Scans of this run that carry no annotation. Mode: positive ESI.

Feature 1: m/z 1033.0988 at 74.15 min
20-100%: [95.0853 97.1010 109.1010 115.0751 123.1164 202.1212 204.1010 885.4982 976.8502 1015.0046]

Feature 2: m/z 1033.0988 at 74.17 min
20-100%: [733.9486 977.2683 980.2559 983.9946 997.5417 998.3099 1000.0951 1015.2267 1016.1318]
0-20%: [648.7729]

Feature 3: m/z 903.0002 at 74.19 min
20-100%: [603.7212 885.2845 886.0887]
0-20%: [601.6017 603.0809 650.8838 845.0283 868.0922 871.1952 884.2803]

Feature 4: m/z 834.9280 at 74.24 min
20-100%: [184.0728]
0-20%: [97.1011 123.1173 268.2987 273.3024 300.3262 356.3869 576.6379 662.7172 816.9384]

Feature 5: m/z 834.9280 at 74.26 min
20-100%: [680.8833 816.9692 818.0493]
0-20%: [184.1426 355.1549 356.3451 357.2769 638.8423 776.9209 803.0232]

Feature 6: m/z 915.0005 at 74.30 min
20-100%: [880.1732 897.0159 898.0585]
0-20%: [630.7970 646.7625 816.9935 857.0864 859.0675 873.1803 879.0570]

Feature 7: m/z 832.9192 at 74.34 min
20-100%: [814.9791 815.9769]
0-20%: [184.0913 355.1617 356.3502 580.5852 590.7392 772.5813 773.2112 791.0546]

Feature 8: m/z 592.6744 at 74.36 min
20-100%: [574.6626]

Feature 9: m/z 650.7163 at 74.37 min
20-100%: [328.3734 356.4258]
0-20%: [329.1158 370.4226 632.7573]

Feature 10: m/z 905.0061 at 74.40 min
20-100%: [887.2716 888.0618]
0-20%: [603.6396 605.5697 886.2805 888.7008]

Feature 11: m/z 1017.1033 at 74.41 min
20-100%: [964.2489 982.2373 999.1538 1000.1473]
0-20%: [603.6447 605.7166 689.7570 717.9393 957.0431 981.5764]

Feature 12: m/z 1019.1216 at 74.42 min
20-100%: [106.8949 137.1326 324.7795 337.3909 493.5723 605.5439 717.6823 719.7065 791.0407 963.8636]

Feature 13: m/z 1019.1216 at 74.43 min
20-100%: [605.6355 717.8041 719.8573 1001.2104]
0-20%: [633.7693 745.8751 964.0675 983.1229 984.2511 1002.2367]

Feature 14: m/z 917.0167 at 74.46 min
20-100%: [882.0765 899.1804 900.1152]
0-20%: [819.1484 856.6301 857.2307 880.9375 898.0920]

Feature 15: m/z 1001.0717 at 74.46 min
20-100%: [130.0858 184.0727 243.1754 983.0665]
0-20%: [442.4707 466.0548 538.5857 675.3762 884.3448 949.0223]

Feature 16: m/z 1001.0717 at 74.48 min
20-100%: [966.1787 983.1241 984.2211]
0-20%: [538.7628 676.8856 927.2166 941.1621 948.2330 965.2014 971.1215]

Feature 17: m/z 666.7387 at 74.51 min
20-100%: [648.0377 666.7466]
0-20%: [648.9863]

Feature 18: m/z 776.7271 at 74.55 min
20-100%: [184.0729 300.3256]
0-20%: [124.9996 268.2992 272.2938 282.3150 296.3315 520.5799 730.7761 758.8450]

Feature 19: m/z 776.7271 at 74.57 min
20-100%: [369.3817 392.3128 758.8676 759.8877]
0-20%: [184.0775 385.3547 492.7302 520.7410 591.6699 731.0081]

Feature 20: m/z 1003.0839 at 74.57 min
20-100%: [184.0725 956.0244]
0-20%: [97.1012 138.8614 161.8739 282.3241 290.1099 296.2527 350.2140 533.7857]

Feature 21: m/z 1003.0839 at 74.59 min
20-100%: [968.1997 985.1345 986.2280]
0-20%: [916.0334 929.3378 947.1827 950.2753 967.2789 969.0544 971.2552]

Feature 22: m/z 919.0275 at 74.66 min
20-100%: [901.2184 902.0448]
0-20%: [356.4312 562.6218 563.7168 564.6785 858.8895 859.8232 884.0726 900.3960]

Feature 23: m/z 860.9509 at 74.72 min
20-100%: [843.1993 844.0596]
0-20%: [356.4152 842.2234]

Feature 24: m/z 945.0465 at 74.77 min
20-100%: [927.5394 928.2091]
0-20%: [620.7247 676.8801 885.0645 887.0597 899.2592 908.9249 910.0981 926.5669]

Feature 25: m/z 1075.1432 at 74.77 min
20-100%: [1075.1309]
0-20%: [95.0853 109.1010 115.0752 121.1003 123.1158 204.1012 208.0895 981.0882 1057.0795]

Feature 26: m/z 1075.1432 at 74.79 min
20-100%: [998.1143 1010.2241 1015.2479 1022.3505 1028.1088 1039.4453 1057.0939 1058.1683]
0-20%: [1018.9497 1027.4796]

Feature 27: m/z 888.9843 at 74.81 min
20-100%: [871.0277 872.1824]
0-20%: [300.3682 576.8952 577.7111 828.9891 843.2111 853.0228 854.0959 857.1724]

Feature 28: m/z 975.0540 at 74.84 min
20-100%: [958.1843]
0-20%: [940.1624 957.3716]

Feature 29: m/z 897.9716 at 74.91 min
20-100%: [880.0596]
0-20%: [561.7552 631.8108 645.7786 757.9249 800.0438 814.1019 842.1178 871.1907 881.1647]

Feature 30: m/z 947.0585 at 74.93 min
20-100%: [929.3239 930.1804]
0-20%: [887.0186 889.1013 928.3435]

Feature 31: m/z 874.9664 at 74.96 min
20-100%: [857.1450 858.1549]
0-20%: [562.8182 575.7885 577.7242 590.8533 601.6157 618.8081 689.8611 856.4211]

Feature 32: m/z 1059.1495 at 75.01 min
20-100%: [1006.3080 1024.2826 1041.1852 1042.2775]
0-20%: [927.2292 983.3147 985.5873 1000.0076 1003.7355 1023.2932]

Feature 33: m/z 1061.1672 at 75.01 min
20-100%: [106.8951 125.8633 162.0816 211.0912 398.9055 636.7143 746.2550 952.2157 983.2214 1005.8982]

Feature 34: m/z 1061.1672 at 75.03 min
20-100%: [1043.2048]
0-20%: [1006.1244 1025.1619 1026.2357 1044.2469]

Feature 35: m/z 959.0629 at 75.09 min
20-100%: [924.1469 941.1635 942.1198]
0-20%: [631.7671 659.7776 899.0718 923.1157 926.9257 929.3359 940.2666]

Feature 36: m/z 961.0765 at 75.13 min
20-100%: [926.1268 943.0118 944.0004]
0-20%: [605.7809 633.7888 687.8728 901.0286 903.0818 925.2255 944.9088]

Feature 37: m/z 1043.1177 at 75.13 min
20-100%: [109.1016 184.0732 206.0650 243.1723 267.9930 268.2942 409.9074 538.5958 671.1432]
0-20%: [106.9326]

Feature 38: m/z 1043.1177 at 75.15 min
20-100%: [1008.2834 1025.1807 1026.2549]
0-20%: [687.7985 715.8916 969.2677 983.2239 990.2172 1007.5575]

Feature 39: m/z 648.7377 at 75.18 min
20-100%: [648.7370]
0-20%: [647.7263 648.3079 648.3558 648.4066 648.4552 648.5062 648.5553 648.9556 649.0052]

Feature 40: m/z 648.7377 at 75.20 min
20-100%: [648.3032 648.9915]

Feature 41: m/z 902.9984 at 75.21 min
20-100%: [885.2789 886.1783]
0-20%: [590.8099 591.7927 603.6794 646.9590]

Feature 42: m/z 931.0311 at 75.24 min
20-100%: [618.6908 646.7214 913.0189 931.0300]
0-20%: [324.3622 352.3935 619.6945 622.6854 647.7257 914.0215]

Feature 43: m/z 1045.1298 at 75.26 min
20-100%: [96.9899 158.1450 298.1401 474.1380 557.1111 560.3511 659.0663 710.1243 871.0358 872.0438]

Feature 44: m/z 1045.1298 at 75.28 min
20-100%: [1010.3060 1027.2169 1028.3113]
0-20%: [974.3191 987.1310 989.2480 992.2963 1009.3118]

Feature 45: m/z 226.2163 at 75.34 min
20-100%: [86.0961 100.0994 141.1195 150.0621 166.1210 167.1337 208.1613 209.1735]
0-20%: [168.0532 184.1340]

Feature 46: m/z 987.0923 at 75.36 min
20-100%: [968.6389 969.4609 970.1917]
0-20%: [650.8123 659.7943 927.0925 928.0896 928.9819 951.2258 952.1162]

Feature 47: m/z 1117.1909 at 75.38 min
20-100%: [1057.1492 1073.9578 1079.4242 1099.4048]
0-20%: [723.6752 782.7770 825.2335 836.1316 1058.2207 1080.4650]

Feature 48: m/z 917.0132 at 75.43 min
20-100%: [917.0145]
0-20%: [97.1013 184.0722 192.1263 263.1381 347.8794 377.2452 490.2536 644.3780 899.0027]

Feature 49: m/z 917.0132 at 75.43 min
20-100%: [899.0874 900.1077]
0-20%: [576.9607 591.7288 592.8593 882.2224]

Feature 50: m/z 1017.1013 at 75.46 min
20-100%: [1000.2371]
0-20%: [999.0182]

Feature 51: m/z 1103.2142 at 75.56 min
20-100%: [1043.2573 1044.1890 1085.3936]
0-20%: [591.1245 603.6361 920.0323 1047.4534 1048.2407 1058.1710 1071.4501]

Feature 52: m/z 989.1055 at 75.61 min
20-100%: [970.9282 972.1093]
0-20%: [929.1754 954.1736]

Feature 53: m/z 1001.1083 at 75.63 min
20-100%: [966.2622 983.1177 984.1683]
0-20%: [676.7720 940.8115 941.9310 943.0372 955.0708 965.3073 967.4586]

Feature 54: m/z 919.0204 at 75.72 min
20-100%: [184.0731]
0-20%: [95.0842 97.1019 106.8938 261.9797 268.2996 424.2660 459.4217 466.0099 485.7065]

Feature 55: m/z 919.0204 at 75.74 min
20-100%: [901.1094 902.0914]
0-20%: [591.7629 822.2549 858.8376 859.7451 860.9556 886.9871 900.3157 902.7690]

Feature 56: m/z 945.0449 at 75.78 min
20-100%: [927.2296 928.1646]
0-20%: [926.4025]

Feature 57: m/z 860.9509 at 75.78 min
20-100%: [300.3258 860.9506]
0-20%: [272.2943 282.3154 296.3310 328.3570 338.3781 352.3934 356.3885 842.9407]

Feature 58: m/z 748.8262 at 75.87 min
20-100%: [184.0732 300.3258 338.3779 748.8288]
0-20%: [328.3570 660.7369]

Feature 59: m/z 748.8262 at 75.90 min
20-100%: [300.3140]
0-20%: [184.0488 301.0464 338.3891 364.3469 660.8723 730.8126 731.7891]

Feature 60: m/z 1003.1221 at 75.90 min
20-100%: [184.0729 422.1946 643.3494 686.1613 912.1782]
0-20%: [224.9674 409.1096 572.1784 655.6783 700.3566]

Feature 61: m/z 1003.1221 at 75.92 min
20-100%: [967.3131 985.2112 986.2161]
0-20%: [703.8595 815.7993 942.7881 944.3295 947.2749 957.3959 986.9811]

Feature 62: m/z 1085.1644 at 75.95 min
20-100%: [97.1012 123.1165 243.1741 249.8232 357.2710 412.1238 434.8445 450.1139 468.0386 566.6308]

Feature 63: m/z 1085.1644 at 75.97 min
20-100%: [1050.2372 1067.1971 1068.3171]
0-20%: [832.7212 992.3093 1011.2854 1025.0569 1032.2985 1048.9573 1051.0336]

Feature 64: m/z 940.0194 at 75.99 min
20-100%: [922.1133]
0-20%: [505.6998 670.7909 687.9041 772.0486 880.0382 881.9459 904.0771 913.2885 923.2622]

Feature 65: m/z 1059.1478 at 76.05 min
20-100%: [201.1273 1059.1329]
0-20%: [126.9716 157.1535 195.1356 281.1951 462.7836 667.6984 859.4000 910.1343]

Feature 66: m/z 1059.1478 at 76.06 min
20-100%: [1042.3395]
0-20%: [1041.6006]

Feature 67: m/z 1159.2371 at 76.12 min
20-100%: [1141.2522 1142.3535]
0-20%: [548.7735 802.1287 933.0928 1040.0267 1115.2843 1121.2534 1122.5757 1125.4679]

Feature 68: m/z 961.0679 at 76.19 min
20-100%: [647.8861 925.9447 942.2866 943.2440 944.1064]

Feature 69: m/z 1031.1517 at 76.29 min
20-100%: [1013.0614 1014.0795]
0-20%: [356.3107 933.2223 934.1117 968.0710 970.8801 972.9330 975.0763 1020.7257]

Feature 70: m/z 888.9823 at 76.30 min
20-100%: [888.9819]
0-20%: [272.2947 296.3308 300.3257 324.3619 328.3571 338.3777 352.3934 356.3883 870.9714]

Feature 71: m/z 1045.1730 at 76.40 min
20-100%: [986.9181 1027.1986 1028.3154]
0-20%: [677.6256 701.6236 985.2603 989.3408 1010.2017 1015.1772 1029.0765]

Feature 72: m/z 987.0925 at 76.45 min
20-100%: [969.4484 970.1914]
0-20%: [927.1486 951.9806 968.5140]

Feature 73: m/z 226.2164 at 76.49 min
20-100%: [150.1796 166.1490 167.1944 208.2186]
0-20%: [136.1673 155.1676 165.1920 168.1689 209.2657]

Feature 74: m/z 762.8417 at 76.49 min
20-100%: [184.0730 356.3880]
0-20%: [124.9995 185.0766 186.0775 338.3774 762.8450]

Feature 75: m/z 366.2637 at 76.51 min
20-100%: [97.1012 108.8429 109.1013 151.1489 176.8046 222.1514 284.2907 330.2046 348.2158 348.3245]

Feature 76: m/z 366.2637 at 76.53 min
20-100%: [348.3287 349.3472]
0-20%: [239.2418 240.2999 279.1847 304.3102 306.1595 308.2545 309.2849 330.3170]

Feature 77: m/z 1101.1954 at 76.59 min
20-100%: [1084.3419]

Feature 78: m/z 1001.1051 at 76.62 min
20-100%: [941.1283 983.2046 984.2802]
0-20%: [666.9382 758.7976 888.1660 942.0530 953.2263 965.2542 966.2820]

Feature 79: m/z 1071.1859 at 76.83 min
20-100%: [1053.4160 1054.3359]
0-20%: [983.3732 1011.0001 1012.0382 1035.5288 1036.3584 1039.2164 1041.4331 1052.6035]

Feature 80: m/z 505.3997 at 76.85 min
20-100%: [487.5055 488.3904 496.9813]
0-20%: [281.0623 417.0521 445.3915 446.2092 447.3708 459.4821 469.4543]

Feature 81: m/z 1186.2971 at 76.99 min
20-100%: [1169.5371]
0-20%: [514.1003 626.4086 903.8539 1022.8921 1103.0873 1132.2606 1142.6458 1145.2626 1151.6228]

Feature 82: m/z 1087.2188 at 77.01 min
20-100%: [905.0858 1029.1465 1069.1718 1070.3877]
0-20%: [742.0513 869.6986 891.9729 1028.3701 1052.3063 1078.2058]

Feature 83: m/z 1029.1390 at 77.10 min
20-100%: [1011.1652 1012.2434]
0-20%: [778.2589 887.0562 896.9742 968.9180 969.8730 971.0781 993.1622 994.4491]

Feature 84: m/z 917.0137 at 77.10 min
20-100%: [300.3255 352.3931 356.3881 917.0138]
0-20%: [282.3151 296.3306 328.3568 338.3775 899.0017]

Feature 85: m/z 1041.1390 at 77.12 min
20-100%: [1041.1359]
0-20%: [95.0846 97.1024 109.1006 184.0729 292.8881 435.2879 727.0070 768.1324 980.3029]

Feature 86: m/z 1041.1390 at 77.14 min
20-100%: [1006.1935 1023.2916 1024.2562]
0-20%: [743.9353 773.0616 837.9288 908.8928 984.2889 1005.2126 1011.3237]

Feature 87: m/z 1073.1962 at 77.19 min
20-100%: [1014.2324 1015.1475 1055.2750 1056.3054]
0-20%: [891.1010 997.2069 1013.2377 1019.6444 1029.2327 1043.5502]

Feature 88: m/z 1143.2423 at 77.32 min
20-100%: [1125.4274 1126.3927]
0-20%: [437.4453 628.7950 726.7926 891.7959 1086.2544 1108.4237 1111.3165 1134.3467]

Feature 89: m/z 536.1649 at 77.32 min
20-100%: [149.0446 281.0508 299.0614 415.0359]
0-20%: [167.0552 221.0838 344.9758 359.0279 476.8694 503.1063]

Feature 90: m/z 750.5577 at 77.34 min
20-100%: [184.0729 185.0764 282.3153 283.3178 338.3775 339.3808 387.2884 577.6465 578.6526 579.6592]

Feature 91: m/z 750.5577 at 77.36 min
20-100%: [282.3032 364.3419 387.3327 390.3334 549.5984 577.7801 578.8076 579.8638 595.8254 732.7899]

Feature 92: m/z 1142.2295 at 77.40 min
20-100%: [808.8073 1038.4329 1082.2104 1098.2605 1108.4622 1124.3439 1125.3782]
0-20%: [575.3748 806.9236 1110.4795]

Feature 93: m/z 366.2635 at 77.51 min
20-100%: [348.3145 349.3881]
0-20%: [180.1401 221.2006 239.1692 240.2441 308.2885 322.2588 324.2088]

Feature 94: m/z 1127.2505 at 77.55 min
20-100%: [1091.4595 1097.8793 1109.3113 1110.4583]
0-20%: [784.8781 965.2068 1042.2593 1067.4482 1084.0743 1092.4556]

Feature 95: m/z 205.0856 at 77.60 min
20-100%: [149.0729 163.1440 188.0069]
0-20%: [119.0351 133.0261 147.1887 177.1833]

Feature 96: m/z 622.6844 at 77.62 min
20-100%: [604.7456]
0-20%: [323.3896 605.5380]

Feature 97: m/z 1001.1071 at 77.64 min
20-100%: [983.1090 984.0916]
0-20%: [901.8815 927.0518 940.7056 942.5494 958.9210 967.5521 969.6064 975.1992]

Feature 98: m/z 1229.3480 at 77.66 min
20-100%: [1169.3221 1193.5826 1211.4572 1227.5090]
0-20%: [822.9244 894.0157 982.3861 1103.3652 1141.2559 1155.2480]

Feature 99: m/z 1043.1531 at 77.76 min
20-100%: [983.1821 1025.2321 1026.3633]
0-20%: [902.1250 968.9763 984.0319 985.2065 1000.1385 1005.2227 1008.2025]

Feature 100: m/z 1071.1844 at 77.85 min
20-100%: [1053.1399 1054.2402]
0-20%: [225.2729 701.7126 921.8956 970.3180 997.2170 1011.5195 1013.1824 1029.0011]

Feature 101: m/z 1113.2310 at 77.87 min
20-100%: [381.3269 549.0289 789.2021 846.6837 1000.5010 1026.0150 1053.0164 1069.6333 1095.3527 1096.2998]

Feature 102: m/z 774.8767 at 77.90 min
20-100%: [774.8782]
0-20%: [184.0734]

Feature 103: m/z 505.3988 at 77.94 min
20-100%: [487.5110]
0-20%: [281.2235 283.1649 417.2721 445.4874 449.5380 461.4977 469.5369 488.4153 496.3880]

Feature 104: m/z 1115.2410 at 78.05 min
20-100%: [634.6012 898.6947 1018.0001 1055.1594 1071.2128 1079.2190 1097.3153]
0-20%: [883.7045 993.7053 1013.0176]

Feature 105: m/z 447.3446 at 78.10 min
20-100%: [141.0963 289.1593 307.1800]
0-20%: [85.0936 99.0495 148.9943 288.3466 429.5041 431.2719]

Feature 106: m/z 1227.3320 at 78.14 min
20-100%: [1209.5775 1227.3367]
0-20%: [752.6390 872.8538 891.0012 1155.4861 1167.6821 1169.3090 1192.0446 1210.4928]

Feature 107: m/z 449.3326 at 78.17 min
20-100%: [141.1197 142.1659 289.2990 290.2491 291.2051 309.3764 389.3578 431.4257]
0-20%: [308.3110 432.4619]

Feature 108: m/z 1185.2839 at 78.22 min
20-100%: [1167.4689 1168.4894]
0-20%: [683.6200 858.1267 1003.2908 1051.7992 1085.8552 1125.0715 1138.8191 1150.4305]

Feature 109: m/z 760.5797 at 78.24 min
20-100%: [184.0872]
0-20%: [281.1467 282.1661 283.1711 431.1517 503.2453 504.3700 505.2449 742.8121 743.7687]

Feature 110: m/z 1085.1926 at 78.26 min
20-100%: [1025.6356 1067.1797 1068.2294]
0-20%: [922.1461 966.9141 997.1843 1015.2496 1024.7135 1027.0859 1028.4274]

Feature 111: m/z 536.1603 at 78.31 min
20-100%: [149.0447 281.0509 299.0615 415.0360]
0-20%: [167.0553 221.0839 223.0633 344.9759 359.0282 476.8697]

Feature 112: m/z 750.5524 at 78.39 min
20-100%: [364.2688 390.3894 609.6632 626.7273 732.5817 733.6097]
0-20%: [361.3195 366.3572 392.4558 690.5352]

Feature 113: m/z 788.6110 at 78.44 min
20-100%: [184.0492 603.6584 770.9147]
0-20%: [184.9301 647.6907 728.9143 730.7634 745.6591 769.8308 771.7898]

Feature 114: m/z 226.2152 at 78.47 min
20-100%: [86.0980 100.1296 166.0832 167.1748 208.2591]
0-20%: [123.1077 141.0555 154.1353 168.1133 184.2248]

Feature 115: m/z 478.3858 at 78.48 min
20-100%: [418.3621 460.4155 461.2704]
0-20%: [417.5039 419.4234 420.1863 433.4313 442.3873 443.3878 462.2526]

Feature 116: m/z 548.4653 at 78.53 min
20-100%: [109.1011 120.9957 247.1047 297.0037 329.3167 351.2517 393.1486 412.2129 429.7539 455.9916]

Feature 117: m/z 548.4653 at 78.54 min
20-100%: [475.5539 489.4926 530.5488 531.4460]
0-20%: [281.3450 488.5334 490.4792 512.5973 513.4432 539.7739]

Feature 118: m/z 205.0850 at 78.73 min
20-100%: [135.1171 159.1162 163.1129 187.1120 205.0876]
0-20%: [98.9056 106.8928 133.1252 141.0072 197.9243]

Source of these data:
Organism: Homo sapiens
MS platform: LTQ Orbitrap Velos
Sample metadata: time: 36 h; treatment: mock infection (control); method: lipidomics LC-MS/MS, HSST3 column, positive mode; material: primary lung fibroblasts
Title: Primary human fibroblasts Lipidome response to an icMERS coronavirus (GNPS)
